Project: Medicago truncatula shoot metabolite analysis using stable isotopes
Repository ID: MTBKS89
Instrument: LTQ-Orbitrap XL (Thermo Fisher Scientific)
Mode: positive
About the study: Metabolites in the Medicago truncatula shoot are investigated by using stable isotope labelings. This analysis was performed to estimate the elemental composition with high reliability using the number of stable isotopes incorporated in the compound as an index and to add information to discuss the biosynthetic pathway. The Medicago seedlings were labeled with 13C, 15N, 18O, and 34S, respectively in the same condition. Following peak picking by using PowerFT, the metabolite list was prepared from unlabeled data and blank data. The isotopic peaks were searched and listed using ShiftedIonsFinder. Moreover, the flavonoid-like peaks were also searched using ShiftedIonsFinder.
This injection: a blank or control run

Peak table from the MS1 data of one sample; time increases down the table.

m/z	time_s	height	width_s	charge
445.257	2764	1.1e4	8	-
713.493	2764	1.0e4	27	-
577.592	2764	8.6e3	27	-
768.555	2766	3.1e4	483	-
815.637	2766	2.4e4	239	-
851.347	2766	2.0e4	10	-
200.335	2766	1.9e4	12	-
746.506	2766	1.8e4	426	-
316.285	2766	1.7e4	12	-
579.929	2766	1.6e4	33	-
601.519	2766	1.6e4	26	-
781.620	2766	1.3e4	37	-
591.300	2766	1.3e4	61	-
622.381	2766	1.2e4	37	-
483.221	2766	1.1e4	40	-
608.365	2766	1.0e4	31	-
568.333	2766	1.0e4	21	-
728.458	2766	9.6e3	18	-
311.222	2766	9.4e3	41	-
480.281	2766	9.3e3	21	-
876.560	2766	9.1e3	19	-
298.246	2766	9.1e3	21	-
758.546	2768	2.6e4	42	-
782.549	2768	2.3e4	31	-
498.328	2768	1.2e4	23	-
803.685	2768	1.1e4	51	-
406.748	2768	8.9e3	15	-
725.438	2770	1.3e4	175	-
184.986	2770	1.2e4	21	-
539.283	2770	1.0e4	115	-
382.244	2770	1.0e4	11	-
360.238	2770	9.7e3	31	-
531.278	2770	9.6e3	25	-
631.331	2770	9.4e3	32	-
1455.044	2770	9.3e3	10	-
508.276	2770	9.3e3	14	-
188.602	2770	9.0e3	10	-
228.196	2770	8.9e3	17	-
369.153	2770	8.7e3	13	-
801.678	2772	1.2e4	359	-
522.375	2772	1.1e4	8	-
149.024	2772	1.0e4	15	-
556.370	2772	9.4e3	37	-
579.427	2773	2.1e4	33	-
810.602	2773	1.8e4	261	-
816.650	2773	1.5e4	349	-
754.622	2773	1.3e4	117	-
587.305	2773	1.0e4	29	-
346.286	2773	7.7e3	15	-
219.175	2775	1.9e4	10	-
800.675	2775	1.1e4	41	-
603.300	2775	1.1e4	68	-
323.241	2775	9.8e3	41	-
613.641	2777	1.5e4	290	-
607.621	2777	1.2e4	146	-
169.086	2777	8.4e3	10	-
297.083	2779	2.7e4	10	-
723.482	2779	1.3e4	179	-
417.241	2779	1.1e4	11	-
314.269	2779	8.4e3	31	-
590.355	2781	1.1e4	33	-
482.260	2781	8.1e3	11	-
760.593	2783	3.0e4	10	-
338.350	2783	1.4e4	21	-
372.348	2783	1.1e4	10	-
924.272	2783	1.1e4	36	-
144.077	2783	1.1e4	31	-
647.326	2783	1.0e4	12	-
256.116	2783	1.0e4	17	-
207.159	2783	9.1e3	19	-
329.269	2783	9.0e3	27	-
575.304	2783	9.0e3	15	-
557.414	2785	2.0e4	25	-
606.350	2785	2.0e4	19	-
726.370	2785	1.9e4	17	-
611.305	2785	1.6e4	73	-
552.339	2785	9.9e3	34	-
541.263	2785	9.2e3	15	-
437.374	2787	2.1e4	9	-
431.189	2787	1.5e4	94	-
784.652	2787	1.3e4	176	-
601.517	2787	1.2e4	30	-
196.091	2787	9.0e3	13	-
614.412	2787	8.1e3	30	-
789.622	2789	1.0e4	55	-
878.592	2789	9.8e3	19	-
469.205	2789	9.5e3	26	-
782.644	2789	8.3e3	17	-
459.356	2791	2.7e4	11	-
672.454	2791	2.3e4	32	1
783.648	2791	1.4e4	80	-
454.281	2791	9.7e3	21	-
781.620	2791	9.0e3	7	-
250.159	2791	8.0e3	9	-
577.495	2791	7.7e3	9	-
372.319	2791	7.7e3	15	-
782.620	2792	1.1e4	56	-
411.264	2792	1.0e4	11	-
228.196	2792	9.9e3	28	-
322.187	2792	8.0e3	15	-
535.401	2794	2.2e4	34	2
457.241	2794	1.2e4	155	-
334.186	2794	1.1e4	28	-
501.268	2794	1.1e4	28	-
323.147	2794	9.6e3	74	-
548.307	2794	8.1e3	19	-
461.236	2796	1.1e4	81	-
354.319	2796	1.0e4	29	-
338.350	2798	1.8e4	36	-
459.236	2798	1.2e4	36	-
149.024	2798	8.9e3	11	-
339.340	2798	8.6e3	21	-
593.382	2800	1.1e4	21	-
556.370	2800	1.0e4	19	-
427.231	2800	9.6e3	21	-
587.305	2800	9.3e3	15	-
710.485	2800	9.1e3	8	-
782.551	2802	2.4e4	17	-
267.269	2802	2.1e4	412	-
262.636	2802	1.2e4	13	-
547.273	2802	1.1e4	108	-
324.202	2802	1.1e4	136	-
607.621	2802	9.8e3	27	-
383.259	2804	1.5e4	47	-
256.116	2804	9.8e3	23	-
255.160	2804	9.6e3	13	-
608.365	2804	9.0e3	19	-
265.253	2804	8.1e3	15	-
338.334	2806	1.7e4	44	-
383.204	2806	1.2e4	71	-
436.270	2806	1.1e4	23	-
800.675	2806	1.0e4	34	-
311.147	2806	8.1e3	13	-
774.659	2808	2.4e4	297	-
701.476	2808	2.0e4	149	-
312.327	2808	1.9e4	51	-
200.337	2808	1.8e4	157	-
651.444	2808	1.7e4	305	-
348.202	2808	1.3e4	370	-
473.215	2808	1.3e4	8	-
247.167	2808	1.2e4	49	-
264.175	2808	1.2e4	71	-
464.286	2808	1.2e4	73	-
601.518	2808	1.2e4	37	-
722.471	2808	1.1e4	15	-
801.340	2808	9.8e3	53	-
541.263	2808	9.6e3	33	-
688.574	2808	9.6e3	23	-
508.276	2808	9.5e3	15	-
360.265	2808	8.9e3	87	-
178.036	2808	8.8e3	25	-
711.540	2808	8.4e3	23	-
188.651	2808	8.1e3	17	-
107.967	2808	8.0e3	10	-
398.239	2808	7.8e3	13	-
639.557	2809	1.2e4	53	-
759.548	2809	1.0e4	25	-
501.232	2809	1.0e4	25	-
598.492	2811	9.0e3	86	-
626.318	2813	2.4e4	13	-
631.274	2813	2.0e4	19	-
760.593	2815	2.7e4	126	-
513.388	2817	1.3e4	34	-
787.661	2817	1.1e4	61	-
113.060	2817	1.1e4	25	-
110.020	2817	1.1e4	46	-
360.239	2817	9.8e3	83	-
115.075	2817	9.0e3	17	-
320.207	2817	7.8e3	13	-
443.374	2819	1.5e4	81	-
772.652	2819	1.5e4	320	-
369.153	2819	1.2e4	23	-
480.281	2819	1.1e4	21	-
781.621	2819	1.0e4	37	-
188.643	2819	9.6e3	235	-
329.269	2819	9.4e3	11	-
393.241	2819	9.2e3	25	-
746.572	2819	8.8e3	11	-
685.445	2821	1.8e4	458	-
688.492	2821	1.5e4	315	-
782.644	2821	1.1e4	13	-
585.289	2821	1.1e4	71	-
805.691	2821	9.9e3	17	-
429.229	2821	8.8e3	17	-
706.475	2823	1.8e4	548	-
778.672	2823	1.5e4	253	-
807.571	2823	1.5e4	88	-
719.533	2823	1.3e4	149	-
851.758	2823	1.2e4	47	-
459.236	2823	1.2e4	22	-
541.447	2823	1.1e4	23	-
793.498	2823	1.1e4	63	-
671.547	2823	1.1e4	51	-
803.685	2823	1.0e4	42	-
188.637	2823	1.0e4	384	-
189.643	2823	1.0e4	339	-
603.300	2823	1.0e4	32	-
614.644	2823	1.0e4	42	-
252.175	2823	9.9e3	19	-
659.326	2823	9.9e3	15	-
578.595	2823	9.8e3	32	-
462.270	2823	9.4e3	33	-
782.620	2823	9.4e3	19	-
188.601	2823	7.9e3	25	-
683.639	2825	1.2e4	124	-
144.077	2825	1.2e4	25	-
771.649	2825	1.1e4	33	-
409.184	2825	1.1e4	34	-
788.665	2825	1.0e4	20	-
871.605	2827	3.0e4	279	-
758.537	2827	1.7e4	25	-
592.370	2827	1.2e4	76	-
726.508	2827	1.2e4	51	-
782.538	2827	1.1e4	20	-
491.374	2827	1.1e4	45	-
728.458	2827	1.0e4	33	-
703.353	2827	9.8e3	15	-
577.493	2827	9.7e3	37	-
188.652	2827	9.4e3	30	-
567.278	2827	8.6e3	28	-
125.090	2827	7.9e3	10	-
738.506	2828	2.7e4	342	1
393.228	2828	2.0e4	10	-
758.607	2828	1.6e4	17	-
568.334	2828	9.7e3	60	-
634.381	2828	9.2e3	18	-
409.221	2828	9.1e3	15	-
601.284	2828	9.1e3	73	-
758.527	2828	8.9e3	21	-
607.295	2830	1.0e4	47	-
419.189	2830	9.9e3	48	-
264.175	2830	9.5e3	16	-
722.472	2830	8.9e3	20	-
552.339	2830	8.7e3	15	-
774.603	2830	7.7e3	18	-
709.481	2832	2.2e4	441	-
319.225	2832	1.4e4	46	-
396.223	2832	1.3e4	384	-
802.681	2832	1.3e4	167	-
607.621	2832	1.2e4	87	-
779.614	2832	1.0e4	73	-
495.257	2832	9.6e3	26	-
645.310	2832	8.7e3	52	-
651.242	2834	2.4e4	14	-
646.287	2834	2.4e4	8	-
800.675	2834	1.2e4	52	-
676.455	2834	9.9e3	23	-
534.328	2834	8.2e3	22	-
172.153	2834	8.0e3	20	-
395.168	2834	7.8e3	18	-
758.547	2837	2.9e4	47	1
782.595	2837	1.8e4	79	-
754.539	2837	1.6e4	293	-
431.189	2837	1.1e4	22	-
712.464	2837	1.1e4	40	-
369.152	2837	9.7e3	25	-
313.238	2837	9.2e3	37	-
608.365	2837	8.8e3	12	-
767.484	2837	8.4e3	37	-
342.254	2837	8.4e3	10	-
780.618	2839	1.3e4	68	-
498.328	2839	1.1e4	24	-
577.126	2839	8.9e3	14	-
141.091	2839	8.8e3	18	-
743.486	2841	8.6e3	35	-
196.091	2841	8.2e3	18	-
417.210	2843	8.9e3	40	-
272.259	2845	1.4e4	42	-
678.471	2847	9.7e3	26	-
440.268	2847	9.2e3	16	-
146.981	2847	8.7e3	41	-
125.071	2847	8.5e3	22	-
205.086	2849	3.1e4	12	-
758.634	2849	2.4e4	35	-
857.778	2849	1.4e4	341	-
577.282	2849	1.2e4	21	-
188.640	2849	1.2e4	465	-
531.279	2849	1.1e4	32	-
334.186	2849	8.6e3	53	-
584.329	2849	8.2e3	10	-
769.500	2849	7.9e3	23	-
172.116	2851	2.9e4	12	-
806.569	2851	2.4e4	465	-
327.154	2851	2.2e4	12	-
587.333	2851	1.6e4	355	-
647.326	2851	1.4e4	67	-
394.330	2851	1.4e4	10	-
590.354	2851	1.2e4	96	-
566.318	2851	1.2e4	43	-
541.448	2851	1.1e4	12	-
437.215	2851	1.1e4	18	-
606.349	2851	1.1e4	23	-
786.658	2851	1.0e4	31	-
624.360	2851	1.0e4	25	-
608.394	2851	9.7e3	62	-
441.225	2851	9.6e3	14	-
575.305	2851	9.5e3	54	-
1456.049	2851	9.1e3	54	-
250.159	2851	8.5e3	50	-
540.303	2851	8.4e3	42	-
762.529	2851	8.2e3	25	-
390.213	2851	7.8e3	16	-
372.348	2853	1.5e4	10	-
478.302	2853	1.4e4	149	-
601.519	2853	1.4e4	39	-
439.194	2853	1.3e4	70	-
793.499	2853	1.2e4	20	-
849.514	2853	1.0e4	35	-
188.640	2853	1.0e4	369	-
782.644	2853	9.9e3	27	-
339.142	2853	9.3e3	29	-
801.347	2853	9.1e3	92	-
188.601	2853	8.8e3	16	-
467.226	2853	8.6e3	39	-
758.516	2853	8.6e3	8	-
200.334	2853	8.1e3	14	-
329.269	2855	1.3e4	75	-
771.574	2855	1.1e4	25	-
113.060	2855	9.5e3	39	-
876.663	2857	1.3e4	25	-
581.345	2857	8.0e3	25	-
112.018	2859	9.8e3	33	-
144.077	2859	9.1e3	39	-
309.131	2859	7.8e3	19	-
659.326	2861	8.0e3	25	-
224.144	2865	1.1e4	25	-
528.302	2865	1.0e4	37	-
1094.856	2865	8.9e3	23	-
782.595	2867	1.3e4	8	-
832.637	2867	1.3e4	25	-
182.985	2867	1.0e4	51	-
397.239	2867	8.8e3	48	-
322.187	2867	8.7e3	29	-
319.225	2867	8.0e3	13	-
464.250	2870	9.9e3	31	-
369.301	2870	9.2e3	8	-
722.508	2872	1.3e4	15	-
773.522	2872	9.0e3	19	-
613.320	2872	9.0e3	21	-
484.276	2872	8.9e3	25	-
541.448	2872	8.5e3	19	-
382.244	2872	8.5e3	42	-
266.233	2872	8.1e3	21	-
730.494	2874	1.1e4	27	-
678.481	2878	2.2e4	31	-
437.215	2880	9.4e3	110	-
604.385	2882	3.2e4	11	-
782.597	2882	1.2e4	13	-
813.547	2882	8.2e3	17	-
495.257	2882	8.0e3	27	-
429.210	2882	8.0e3	23	-
758.634	2884	1.6e4	46	-
635.457	2884	1.1e4	17	-
803.685	2884	9.8e3	75	-
543.242	2884	9.8e3	27	-
725.438	2886	1.3e4	232	-
587.268	2886	1.2e4	29	-
712.464	2886	1.1e4	42	-
478.302	2886	1.1e4	93	-
728.457	2886	8.1e3	40	-
110.020	2888	1.2e4	15	-
611.305	2888	1.1e4	58	-
647.326	2888	1.0e4	44	-
802.537	2888	9.7e3	64	-
577.211	2888	7.8e3	19	-
634.454	2891	3.1e4	25	-
343.332	2891	1.2e4	8	-
601.517	2891	1.1e4	47	-
781.621	2891	1.1e4	76	-
782.621	2891	1.1e4	56	-
263.237	2891	9.3e3	11	-
309.131	2891	9.2e3	21	-
556.370	2891	9.2e3	19	-
137.096	2891	9.0e3	19	-
156.138	2891	8.8e3	8	-
498.328	2891	8.8e3	48	-
782.604	2891	7.8e3	23	-
534.328	2891	7.8e3	10	-
788.606	2893	2.1e4	29	-
722.497	2893	1.2e4	147	-
772.587	2893	1.2e4	149	-
417.210	2893	1.0e4	31	-
371.168	2893	9.5e3	38	-
553.263	2893	8.5e3	25	-
785.655	2893	8.4e3	52	-
188.641	2893	8.2e3	186	-
360.239	2893	8.1e3	62	-
107.967	2893	8.0e3	29	-
852.761	2895	8.1e3	51	-
520.313	2897	9.8e3	34	-
464.250	2899	1.0e4	54	-
334.186	2899	1.0e4	98	-
630.386	2899	1.0e4	23	-
125.090	2899	9.5e3	60	-
581.346	2899	9.4e3	23	-
339.142	2899	9.4e3	29	-
723.482	2899	9.2e3	34	-
805.691	2899	8.8e3	15	-
595.382	2899	8.7e3	13	-
403.249	2899	8.6e3	17	-
